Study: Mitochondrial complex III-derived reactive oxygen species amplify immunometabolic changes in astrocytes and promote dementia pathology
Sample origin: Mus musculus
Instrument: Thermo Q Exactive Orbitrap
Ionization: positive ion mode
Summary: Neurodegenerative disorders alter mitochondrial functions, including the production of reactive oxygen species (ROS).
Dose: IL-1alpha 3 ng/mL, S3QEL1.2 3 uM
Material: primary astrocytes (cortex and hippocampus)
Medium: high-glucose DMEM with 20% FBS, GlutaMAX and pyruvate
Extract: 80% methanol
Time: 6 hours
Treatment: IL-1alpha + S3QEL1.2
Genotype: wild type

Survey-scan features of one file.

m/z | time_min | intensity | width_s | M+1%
84.057 | 1.01 | 2.8e4 | 19 | -
126.055 | 1.15 | 3.7e5 | 144 | -
84.057 | 1.42 | 2.8e4 | 14 | -
144.927 | 1.49 | 3.0e4 | 70 | -
128.953 | 1.58 | 1.3e5 | 65 | -
75.100 | 1.65 | 2.8e4 | 16 | -
569.363 | 1.69 | 2.6e5 | 6 | 23
413.266 | 1.69 | 1.2e5 | 9 | -
361.273 | 1.69 | 9.0e4 | 15 | -
864.573 | 1.69 | 6.6e4 | 9 | -
569.384 | 1.69 | 6.4e4 | 5 | -
339.289 | 1.69 | 5.4e4 | 9 | -
385.273 | 1.69 | 4.5e4 | 6 | -
389.304 | 1.69 | 3.7e4 | 4 | -
534.406 | 1.71 | 2.4e5 | 7 | -
576.465 | 1.71 | 2.3e5 | 9 | 28
604.496 | 1.71 | 9.6e4 | 7 | -
888.571 | 1.71 | 8.6e4 | 12 | -
886.558 | 1.71 | 8.1e4 | 9 | -
860.543 | 1.71 | 7.9e4 | 9 | -
758.220 | 1.71 | 7.2e4 | 10 | -
746.482 | 1.71 | 6.7e4 | 5 | -
658.539 | 1.71 | 6.3e4 | 5 | -
878.571 | 1.71 | 6.3e4 | 13 | -
772.523 | 1.71 | 6.1e4 | 23 | -
688.586 | 1.71 | 5.2e4 | 6 | -
261.148 | 1.71 | 4.9e4 | 8 | -
121.028 | 1.71 | 4.5e4 | 7 | -
654.331 | 1.73 | 4.2e5 | 10 | 37
190.050 | 1.73 | 4.1e5 | 11 | -
662.571 | 1.73 | 3.8e5 | 11 | 60
660.555 | 1.73 | 3.1e5 | 8 | 41
674.462 | 1.73 | 2.9e5 | 10 | 38
475.297 | 1.73 | 2.7e5 | 10 | 36
950.633 | 1.73 | 2.0e5 | 8 | 68
634.539 | 1.73 | 1.2e5 | 7 | 46
862.556 | 1.73 | 9.5e4 | 10 | 43
684.202 | 1.73 | 9.2e4 | 13 | -
591.403 | 1.73 | 7.6e4 | 16 | -
799.601 | 1.73 | 7.4e4 | 7 | -
125.013 | 1.73 | 6.3e4 | 8 | -
804.589 | 1.73 | 5.0e4 | 6 | -
131.685 | 1.73 | 4.2e4 | 6 | -
856.583 | 1.75 | 3.2e5 | 12 | 58
755.539 | 1.75 | 3.0e5 | 16 | -
778.572 | 1.75 | 3.0e5 | 13 | 53
449.337 | 1.75 | 2.9e5 | 11 | 35
860.612 | 1.75 | 1.9e5 | 12 | 72
790.567 | 1.75 | 1.7e5 | 18 | 51
279.159 | 1.75 | 1.4e5 | 12 | -
637.304 | 1.75 | 9.5e4 | 7 | -
764.557 | 1.75 | 9.5e4 | 12 | -
738.541 | 1.75 | 9.4e4 | 12 | -
818.566 | 1.75 | 8.2e4 | 13 | -
686.570 | 1.75 | 7.9e4 | 8 | -
738.505 | 1.75 | 7.8e4 | 12 | -
228.196 | 1.75 | 7.7e4 | 10 | -
133.063 | 1.75 | 7.2e4 | 9 | -
885.618 | 1.75 | 6.8e4 | 7 | -
157.667 | 1.75 | 4.4e4 | 6 | -
89.841 | 1.77 | 4.0e5 | 12 | -
776.555 | 1.77 | 3.7e5 | 13 | 46
858.599 | 1.77 | 3.4e5 | 12 | 62
744.588 | 1.77 | 2.5e5 | 14 | 55
839.561 | 1.77 | 2.3e5 | 17 | -
822.598 | 1.77 | 2.2e5 | 11 | 63
89.953 | 1.77 | 2.1e5 | 11 | -
790.620 | 1.77 | 2.0e5 | 11 | -
818.603 | 1.77 | 2.0e5 | 11 | -
854.568 | 1.77 | 1.9e5 | 10 | 60
614.483 | 1.77 | 1.8e5 | 7 | -
86.949 | 1.77 | 1.7e5 | 12 | -
570.457 | 1.77 | 1.7e5 | 12 | -
729.524 | 1.77 | 1.6e5 | 13 | -
115.123 | 1.77 | 1.4e5 | 39 | -
89.617 | 1.77 | 1.4e5 | 11 | -
556.441 | 1.77 | 1.3e5 | 12 | -
90.177 | 1.77 | 1.3e5 | 11 | -
695.358 | 1.77 | 1.2e5 | 10 | -
882.598 | 1.77 | 1.0e5 | 11 | 35
496.420 | 1.77 | 9.5e4 | 10 | -
464.373 | 1.77 | 9.5e4 | 6 | -
87.510 | 1.77 | 8.2e4 | 7 | -
527.157 | 1.77 | 7.9e4 | 18 | -
886.626 | 1.77 | 7.4e4 | 5 | -
880.582 | 1.77 | 7.0e4 | 6 | -
89.616 | 1.77 | 4.7e4 | 10 | -
90.175 | 1.77 | 4.6e4 | 7 | -
92.956 | 1.77 | 4.0e4 | 5 | -
92.508 | 1.77 | 3.8e4 | 6 | -
83.392 | 1.77 | 3.3e4 | 7 | -
84.619 | 1.79 | 3.7e5 | 13 | -
840.573 | 1.79 | 2.9e5 | 14 | 55
398.153 | 1.79 | 2.5e5 | 17 | -
778.536 | 1.79 | 2.5e5 | 10 | 44
90.065 | 1.79 | 2.5e5 | 11 | -
87.062 | 1.79 | 2.2e5 | 11 | -
84.284 | 1.79 | 2.1e5 | 12 | -
820.583 | 1.79 | 2.1e5 | 10 | 42
820.619 | 1.79 | 2.1e5 | 10 | 44
394.352 | 1.79 | 1.8e5 | 12 | -
89.840 | 1.79 | 1.7e5 | 11 | -
81.505 | 1.79 | 1.7e5 | 12 | -
399.250 | 1.79 | 1.6e5 | 10 | -
716.557 | 1.79 | 1.6e5 | 12 | 58
87.399 | 1.79 | 1.5e5 | 12 | -
84.618 | 1.79 | 1.4e5 | 12 | -
546.139 | 1.79 | 1.2e5 | 30 | -
824.613 | 1.79 | 1.2e5 | 11 | -
694.536 | 1.79 | 1.1e5 | 10 | -
828.550 | 1.79 | 1.0e5 | 8 | -
84.395 | 1.79 | 9.7e4 | 5 | -
380.336 | 1.79 | 9.3e4 | 5 | -
350.326 | 1.79 | 9.2e4 | 12 | -
692.521 | 1.79 | 9.1e4 | 16 | -
89.951 | 1.79 | 9.0e4 | 11 | -
86.727 | 1.79 | 8.5e4 | 10 | -
87.061 | 1.79 | 8.3e4 | 11 | -
84.731 | 1.79 | 8.2e4 | 7 | -
454.373 | 1.79 | 8.1e4 | 17 | -
84.283 | 1.79 | 7.9e4 | 12 | -
616.462 | 1.79 | 7.5e4 | 10 | -
89.729 | 1.79 | 7.4e4 | 7 | -
625.518 | 1.79 | 7.1e4 | 15 | -
92.732 | 1.79 | 6.5e4 | 6 | -
690.457 | 1.79 | 6.5e4 | 8 | -
81.504 | 1.79 | 6.2e4 | 13 | -
823.637 | 1.79 | 6.0e4 | 7 | -
726.505 | 1.79 | 5.9e4 | 12 | -
156.161 | 1.79 | 4.1e4 | 8 | -
81.393 | 1.81 | 4.0e5 | 13 | -
904.589 | 1.81 | 3.7e5 | 15 | 53
526.431 | 1.81 | 1.9e5 | 14 | -
81.617 | 1.81 | 1.7e5 | 13 | -
678.506 | 1.81 | 1.5e5 | 16 | 53
81.392 | 1.81 | 1.5e5 | 13 | -
468.389 | 1.81 | 1.5e5 | 13 | -
702.538 | 1.81 | 1.2e5 | 10 | 49
876.558 | 1.81 | 1.1e5 | 12 | -
728.557 | 1.81 | 9.8e4 | 14 | -
658.509 | 1.81 | 9.5e4 | 13 | -
752.520 | 1.81 | 9.4e4 | 10 | -
81.729 | 1.81 | 8.5e4 | 6 | -
584.472 | 1.81 | 8.3e4 | 10 | -
540.447 | 1.81 | 8.3e4 | 10 | -
87.175 | 1.81 | 8.1e4 | 10 | -
740.555 | 1.81 | 7.9e4 | 13 | -
759.221 | 1.81 | 7.7e4 | 10 | -
819.572 | 1.81 | 6.9e4 | 7 | -
586.452 | 1.81 | 6.5e4 | 10 | -
156.164 | 1.81 | 6.4e4 | 13 | -
811.535 | 1.81 | 5.7e4 | 7 | -
742.571 | 1.81 | 5.4e4 | 10 | -
87.622 | 1.81 | 5.1e4 | 6 | -
87.397 | 1.81 | 4.8e4 | 13 | -
630.477 | 1.81 | 3.8e4 | 7 | -
82.951 | 1.81 | 3.0e4 | 8 | -
838.558 | 1.83 | 4.1e5 | 13 | -
84.506 | 1.83 | 3.3e5 | 13 | -
728.521 | 1.83 | 3.2e5 | 14 | -
746.603 | 1.83 | 2.9e5 | 13 | 49
718.573 | 1.83 | 2.5e5 | 14 | 48
902.573 | 1.83 | 2.2e5 | 11 | 59
780.587 | 1.83 | 2.1e5 | 14 | 54
627.534 | 1.83 | 1.7e5 | 14 | 38
448.362 | 1.83 | 1.4e5 | 13 | -
716.521 | 1.83 | 1.4e5 | 16 | 41
125.015 | 1.83 | 1.3e5 | 12 | -
762.528 | 1.83 | 1.3e5 | 13 | -
819.607 | 1.83 | 1.1e5 | 11 | -
840.640 | 1.83 | 1.0e5 | 8 | -
78.173 | 1.83 | 1.0e5 | 6 | -
644.494 | 1.83 | 9.1e4 | 10 | -
500.379 | 1.83 | 8.8e4 | 11 | -
498.400 | 1.83 | 8.2e4 | 10 | -
78.503 | 1.83 | 7.3e4 | 11 | -
674.505 | 1.83 | 6.9e4 | 11 | -
81.169 | 1.83 | 6.7e4 | 11 | -
558.421 | 1.83 | 6.6e4 | 7 | -
765.558 | 1.83 | 5.2e4 | 12 | -
473.264 | 1.85 | 4.2e5 | 14 | 34
415.211 | 1.85 | 4.2e5 | 15 | 27
812.545 | 1.85 | 4.0e5 | 15 | 48
418.243 | 1.85 | 2.9e5 | 10 | -
813.682 | 1.85 | 2.6e5 | 15 | 61
482.404 | 1.85 | 2.1e5 | 13 | -
438.378 | 1.85 | 2.0e5 | 13 | -
742.536 | 1.85 | 2.0e5 | 14 | 40
184.073 | 1.85 | 1.7e5 | 16 | -
442.337 | 1.85 | 1.7e5 | 17 | -
811.666 | 1.85 | 1.4e5 | 12 | -
512.415 | 1.85 | 1.3e5 | 12 | -
822.635 | 1.85 | 1.2e5 | 12 | -
424.363 | 1.85 | 1.1e5 | 11 | -
785.650 | 1.85 | 1.1e5 | 13 | -
600.468 | 1.85 | 1.0e5 | 12 | -
326.305 | 1.85 | 9.9e4 | 17 | -
560.116 | 1.85 | 9.2e4 | 29 | -
533.349 | 1.85 | 8.7e4 | 19 | -
542.425 | 1.85 | 8.6e4 | 11 | -
